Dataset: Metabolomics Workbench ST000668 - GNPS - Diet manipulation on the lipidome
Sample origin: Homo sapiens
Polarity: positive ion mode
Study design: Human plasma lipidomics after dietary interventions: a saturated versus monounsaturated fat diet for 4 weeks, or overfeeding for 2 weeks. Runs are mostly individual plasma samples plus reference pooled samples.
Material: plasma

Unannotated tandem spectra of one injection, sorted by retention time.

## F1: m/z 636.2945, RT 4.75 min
569.244|10; 565.244|89; 509.182|100; 453.119|25; 397.057|9
335.177|7; 297.125|6; 279.112|18; 271.211|5; 223.051|34
215.143|5

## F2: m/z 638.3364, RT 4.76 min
638.331|14; 623.520|7; 623.313|10; 623.124|12; 622.929|12
622.763|7; 622.723|4; 622.358|15; 621.303|100; 619.322|7
565.242|67; 509.180|62; 453.119|22; 433.152|5; 397.058|7
335.175|23; 279.113|15; 271.204|16; 223.051|10; 215.142|7

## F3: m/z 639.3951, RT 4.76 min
624.319|4; 624.131|6; 623.936|8; 623.357|7; 622.307|100
621.306|12; 566.246|54; 565.244|13; 510.185|47; 509.181|30
454.124|14; 453.120|12; 336.179|11; 335.176|10; 280.117|7
279.114|9; 272.208|6; 271.205|6; 223.051|8

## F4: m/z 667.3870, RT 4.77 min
661.522|18; 622.311|100; 621.306|6; 566.247|8; 510.186|14
509.182|5; 184.072|5

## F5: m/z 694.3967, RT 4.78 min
694.395|12; 667.367|100; 661.522|4; 622.309|91; 621.307|7
566.250|7; 510.184|9

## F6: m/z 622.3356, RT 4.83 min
566.249|74; 565.244|11; 510.187|100; 509.183|31; 454.125|23
453.120|14; 434.156|5; 336.180|13; 335.176|10; 280.117|10
279.114|12; 272.208|9; 271.205|7; 224.054|8; 223.051|16

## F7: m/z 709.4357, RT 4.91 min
659.262|100; 621.306|29; 565.247|5; 509.184|8; 89.116|12
88.113|63

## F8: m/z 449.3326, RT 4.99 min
449.337|19; 436.339|65; 419.314|7; 391.282|54; 279.157|13
209.079|9; 191.068|7; 167.034|21; 149.022|85; 59.062|100

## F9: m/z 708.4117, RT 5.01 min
708.411|100; 679.359|75; 88.113|13

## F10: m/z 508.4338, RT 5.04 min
508.435|26; 463.377|9; 279.148|10; 279.111|22; 279.092|100
237.099|24; 237.063|36; 219.090|20; 219.056|56; 209.082|6
205.081|6; 195.054|27; 195.015|49; 191.067|8; 177.042|30
177.006|13; 176.027|4; 173.048|11; 167.030|4; 149.023|46

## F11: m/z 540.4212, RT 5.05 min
540.426|45; 508.465|9; 508.435|50; 463.372|4; 279.160|9
279.141|6; 279.094|100; 260.082|5; 237.099|18; 237.061|9
237.024|5; 219.087|11; 219.055|51; 195.051|10; 195.035|11
195.017|18; 177.087|5; 177.041|15; 177.008|8; 173.049|5
171.035|5; 149.023|17

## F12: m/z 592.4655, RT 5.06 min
592.464|100; 540.421|42; 540.318|2; 508.436|24; 463.376|5
445.369|2; 419.352|2; 279.196|2; 279.145|6; 279.110|8
279.091|24; 260.084|3; 237.099|3; 237.063|5; 219.089|4
219.055|16; 184.073|4; 149.023|4; 125.000|2; 104.106|3

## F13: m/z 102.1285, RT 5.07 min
102.128|51; 60.083|62; 60.047|100

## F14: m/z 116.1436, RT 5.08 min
116.145|100; 74.100|38; 72.084|6; 58.067|4; 57.069|13

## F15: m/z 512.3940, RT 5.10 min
492.399|11; 485.358|100; 458.421|77; 445.361|7; 421.369|4
413.265|65; 391.288|14; 363.170|4; 354.370|17; 325.312|6
301.140|5; 284.280|5; 174.148|10; 149.023|5

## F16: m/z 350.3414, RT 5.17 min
350.340|100; 333.292|10; 261.107|11; 219.086|5; 196.180|3
196.168|3; 195.017|3; 178.013|2; 154.122|4; 141.012|7
127.085|4; 86.101|3

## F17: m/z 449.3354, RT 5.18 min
449.335|15; 350.341|33; 59.063|100

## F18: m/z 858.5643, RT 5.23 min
858.570|42; 852.583|24; 852.527|5; 835.526|11; 834.588|40
824.573|69; 816.576|16; 806.563|22; 784.578|13; 766.564|6
765.501|12; 641.508|9; 592.464|4; 575.501|100; 492.474|9
184.073|9; 59.062|7

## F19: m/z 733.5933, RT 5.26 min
733.584|17; 701.554|100; 701.484|6; 675.538|73; 184.072|81

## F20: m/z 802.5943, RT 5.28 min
802.590|63; 784.581|100; 752.517|34; 701.554|7; 675.538|10
184.073|33

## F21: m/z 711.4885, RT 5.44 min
711.490|41; 701.554|100; 184.073|67

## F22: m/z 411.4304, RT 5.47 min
411.426|100; 366.373|20; 366.194|13; 352.350|22; 150.020|12
149.055|8; 149.021|6; 59.062|37

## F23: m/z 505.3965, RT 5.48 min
505.392|26; 411.424|37; 366.376|7; 352.354|9; 59.062|100

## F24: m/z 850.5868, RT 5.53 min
850.584|27; 832.580|10; 778.533|100; 778.226|8; 728.568|9
728.524|10; 723.537|64; 704.517|12; 689.551|9; 664.463|22
540.470|16; 184.073|37

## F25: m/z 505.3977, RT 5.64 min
451.378|44; 451.357|29; 409.321|28; 391.327|7; 279.196|23
237.145|21; 193.122|10; 177.101|5; 177.088|5; 165.086|18
151.073|4; 149.023|13; 59.063|100

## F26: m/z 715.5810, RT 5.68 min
609.385|59; 568.345|9; 551.344|46; 551.321|100; 495.261|58
439.228|6; 439.200|67; 383.138|30; 327.075|12; 184.071|48
125.003|5

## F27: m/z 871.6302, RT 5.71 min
871.618|22; 822.478|100; 806.502|66

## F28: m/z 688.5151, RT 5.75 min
688.515|100; 547.471|65; 503.305|4; 184.073|21

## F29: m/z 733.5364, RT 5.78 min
733.546|52; 731.539|100; 185.076|7; 184.073|26

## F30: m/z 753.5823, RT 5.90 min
753.583|100; 726.559|9; 725.554|6; 704.581|4; 703.576|4
694.445|27; 693.448|4; 666.482|3; 570.456|21; 569.454|3
548.474|7; 184.073|59; 146.981|5

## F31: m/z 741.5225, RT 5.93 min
725.553|100; 718.534|8; 703.569|5; 666.480|35; 542.487|28

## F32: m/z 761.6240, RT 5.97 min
703.571|100; 184.072|41

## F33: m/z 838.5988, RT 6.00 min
838.602|23; 806.565|100; 780.550|87; 184.073|44

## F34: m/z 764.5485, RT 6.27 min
732.552|100; 623.502|76; 579.534|24; 184.074|77

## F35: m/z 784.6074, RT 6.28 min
782.566|46; 186.077|5; 185.076|14; 184.073|100

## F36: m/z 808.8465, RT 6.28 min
805.988|8; 804.547|6; 784.573|39; 186.077|8; 185.076|24
184.073|100

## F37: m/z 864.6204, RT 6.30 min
864.617|5; 832.583|100; 806.566|23; 184.073|19

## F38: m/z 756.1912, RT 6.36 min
722.529|38; 720.549|100; 717.587|52; 359.256|8; 184.073|54

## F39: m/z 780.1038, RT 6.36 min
760.571|13; 759.567|26; 758.565|49; 721.474|7; 597.482|6
184.073|100

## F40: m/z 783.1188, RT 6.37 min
781.061|4; 780.548|5; 185.075|16; 184.073|100; 125.000|5

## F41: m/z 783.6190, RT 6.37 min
781.060|12; 185.075|27; 184.073|100; 125.000|5

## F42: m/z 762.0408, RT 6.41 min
758.566|98; 757.552|21; 186.077|25; 185.076|33; 184.073|100

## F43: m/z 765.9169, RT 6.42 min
762.579|27; 761.575|100; 624.501|10; 580.535|8; 186.078|4
185.076|5; 184.073|16

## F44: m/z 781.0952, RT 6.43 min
766.567|7; 765.546|57; 762.577|26; 761.575|100; 760.571|13
759.569|12; 758.566|27; 722.478|29; 721.474|21; 624.501|32
598.486|25; 597.484|20; 580.535|25; 579.529|6; 576.505|8
575.500|6; 185.076|4; 184.073|53; 146.981|8

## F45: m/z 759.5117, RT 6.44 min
757.138|22; 497.340|4; 185.075|36; 184.959|8; 184.863|4
184.072|100; 125.000|9

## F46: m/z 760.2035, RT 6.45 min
186.077|8; 185.076|30; 184.073|100

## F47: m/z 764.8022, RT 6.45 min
760.571|100; 759.568|26; 623.498|35; 579.529|30; 186.077|6
185.075|17; 184.073|64

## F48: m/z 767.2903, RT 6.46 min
764.533|9; 760.570|5; 759.567|26; 758.565|100; 626.518|6
623.500|5; 579.530|4; 184.073|20

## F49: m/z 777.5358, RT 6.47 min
767.555|14; 759.566|27; 758.564|100; 626.518|9; 184.072|14

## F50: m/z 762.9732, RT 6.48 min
716.518|52; 575.499|100; 186.076|4; 185.076|5; 184.072|11

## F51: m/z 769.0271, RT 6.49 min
762.576|100; 761.572|7; 760.566|8; 759.562|6; 758.563|5
716.518|44; 579.533|5; 575.500|80; 186.077|7; 185.075|11
184.073|24
